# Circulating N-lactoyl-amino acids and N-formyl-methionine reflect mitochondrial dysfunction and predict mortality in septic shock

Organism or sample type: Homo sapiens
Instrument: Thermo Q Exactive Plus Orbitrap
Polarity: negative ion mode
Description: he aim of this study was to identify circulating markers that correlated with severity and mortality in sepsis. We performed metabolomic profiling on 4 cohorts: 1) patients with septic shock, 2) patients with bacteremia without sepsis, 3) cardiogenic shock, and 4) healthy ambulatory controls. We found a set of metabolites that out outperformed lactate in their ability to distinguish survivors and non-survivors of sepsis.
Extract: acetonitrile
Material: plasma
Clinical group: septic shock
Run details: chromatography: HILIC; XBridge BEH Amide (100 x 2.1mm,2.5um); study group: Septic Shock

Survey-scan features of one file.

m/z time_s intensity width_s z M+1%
224.062 87 1.6e7 5 2 22
230.013 87 1.4e7 5 1 8
197.155 87 7.1e6 5 1 12
126.905 87 4.7e6 3 - -
129.056 87 3.7e6 5 1 6
399.132 87 3.7e6 3 1 18
297.244 87 2.1e6 5 1 24
225.060 87 1.6e6 5 2 23
592.377 87 1.4e6 3 - -
618.393 87 1.2e6 3 - -
464.049 87 1.1e6 3 - -
355.131 87 9.9e5 5 - -
616.377 87 9.2e5 3 - -
159.064 87 9.0e5 5 - -
144.046 87 8.8e5 3 - -
73.030 87 8.6e5 3 - -
299.259 87 8.4e5 5 1 22
396.158 88 8.3e7 6 1 19
292.147 88 1.7e7 5 1 16
372.113 88 5.3e6 5 1 15
382.142 88 2.9e6 5 - -
195.139 88 2.3e6 6 1 15
480.279 88 8.9e5 6 1 27
115.040 90 6.4e6 7 1 5
379.143 90 5.0e6 6 1 16
171.139 90 3.8e6 7 1 11
448.168 90 2.9e6 6 1 23
868.607 90 2.1e6 7 1 52
142.051 90 1.9e6 6 - -
864.576 90 1.7e6 6 1 50
421.154 90 1.4e6 6 1 17
200.039 90 1.1e6 9 1 13
866.591 90 1.1e6 6 1 55
479.195 90 8.8e5 5 - -
423.173 91 7.8e7 6 1 20
483.194 91 1.4e7 6 1 22
840.576 91 5.2e6 7 1 51
183.139 91 4.9e6 7 1 12
193.123 91 3.3e6 7 1 13
421.224 91 1.4e6 7 1 27
459.150 91 1.3e6 9 1 20
241.181 91 1.2e6 6 1 16
271.228 91 9.9e5 8 1 18
427.165 91 9.6e5 6 1 22
236.106 91 8.8e5 6 1 20
630.320 91 8.6e5 5 1 34
293.176 92 1.1e7 6 1 19
466.178 92 4.1e6 6 1 21
283.109 92 1.7e6 7 1 16
746.514 92 1.7e6 5 1 40
748.529 92 1.5e6 6 1 50
469.178 92 1.4e6 6 1 15
790.536 92 1.4e6 6 1 56
239.165 92 1.3e6 7 1 14
750.544 92 1.0e6 6 1 47
157.087 92 9.9e5 7 - -
445.333 92 8.7e5 7 1 35
150.056 93 8.5e6 7 1 8
816.577 93 8.2e6 7 1 50
169.123 93 5.6e6 7 1 13
762.508 93 4.2e6 6 1 51
766.540 93 3.7e6 5 1 49
738.508 93 3.1e6 5 1 43
844.607 93 1.7e6 7 1 51
764.522 93 1.7e6 6 1 46
722.513 93 1.2e6 6 1 47
799.561 93 1.0e6 7 1 50
279.614 94 8.1e6 6 2 29
157.123 94 3.8e6 6 1 11
714.508 94 1.5e6 5 1 41
742.540 94 1.2e6 5 1 48
246.075 95 6.5e6 7 2 23
213.150 95 2.0e6 6 1 12
167.108 95 1.4e6 7 1 9
82.954 95 1.4e6 6 - -
194.046 95 1.2e6 6 - -
215.165 95 9.9e5 6 1 11
167.035 95 9.7e5 5 - -
280.622 97 4.3e7 6 2 29
165.092 97 1.9e7 5 1 11
143.108 97 7.2e6 6 1 8
281.620 97 3.1e6 6 2 31
107.050 97 2.7e6 6 - -
187.134 97 2.4e6 6 1 12
151.040 97 2.2e6 6 1 8
101.025 97 1.7e6 7 - -
185.118 97 1.5e6 6 1 8
163.040 97 1.4e6 5 - -
148.040 97 1.4e6 6 - -
370.142 97 1.3e6 7 1 19
885.550 97 9.2e5 3 1 54
232.059 97 8.2e5 9 2 28
498.290 98 3.6e7 5 1 28
101.061 98 4.2e6 29 1 6
437.152 98 2.8e6 5 1 21
439.168 98 2.7e6 6 1 17
562.251 98 2.1e6 6 1 34
182.046 98 1.5e6 11 1 9
129.056 99 1.0e8 15 1 7
500.148 99 8.5e5 5 1 21
